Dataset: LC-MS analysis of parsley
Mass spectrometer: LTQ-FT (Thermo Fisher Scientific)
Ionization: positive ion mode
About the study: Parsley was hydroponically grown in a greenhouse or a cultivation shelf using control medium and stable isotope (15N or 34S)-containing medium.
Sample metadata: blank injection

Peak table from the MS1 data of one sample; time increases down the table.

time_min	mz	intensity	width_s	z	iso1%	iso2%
93.49	559.0184	4.2e3	59	-	-	-
93.52	450.2233	4.7e3	95	-	-	-
93.52	313.2270	4.5e3	17	-	-	-
93.56	341.2506	9.8e3	36	-	-	-
93.56	458.2780	4.7e3	57	-	-	-
93.56	491.2427	4.3e3	17	-	-	-
93.56	614.3635	4.3e3	40	-	-	-
93.59	502.6302	1.6e4	21	-	-	-
93.59	789.8418	1.3e4	27	-	-	-
93.59	460.7458	9.6e3	15	-	-	-
93.59	368.5992	8.2e3	44	-	-	-
93.59	726.4619	4.6e3	13	-	-	-
93.66	415.2089	7.0e3	19	-	-	-
93.66	343.2662	6.2e3	34	-	-	-
93.66	445.2227	4.4e3	25	-	-	-
93.73	359.2609	5.5e3	44	-	-	-
93.73	271.1878	4.9e3	34	-	-	-
93.73	481.9938	4.2e3	30	-	-	-
93.80	691.0730	1.6e4	15	-	-	-
93.80	736.5428	1.2e4	266	1	54	-
93.80	789.7878	1.1e4	15	-	-	-
93.80	682.4870	8.4e3	65	-	-	-
93.80	394.9065	7.1e3	28	-	-	-
93.80	1105.6828	7.1e3	32	-	-	-
93.80	696.5026	6.7e3	80	-	-	-
93.80	368.5798	5.3e3	28	-	-	-
93.80	771.4870	5.0e3	36	-	-	-
93.80	425.2827	4.9e3	19	-	-	-
93.84	328.2747	1.6e4	44	-	-	-
93.84	394.9118	7.6e3	10	-	-	-
93.84	733.5067	7.3e3	23	-	-	-
93.84	368.5866	6.4e3	40	-	-	-
93.84	324.2067	5.9e3	21	-	-	-
93.84	460.7262	5.8e3	32	-	-	-
93.84	766.5309	5.6e3	36	-	-	-
93.84	345.2819	5.5e3	15	-	-	-
93.87	710.5181	5.8e3	92	-	-	-
93.87	325.2557	5.1e3	19	-	-	-
93.87	297.2422	4.5e3	51	-	-	-
93.91	253.0859	1.3e4	13	-	-	-
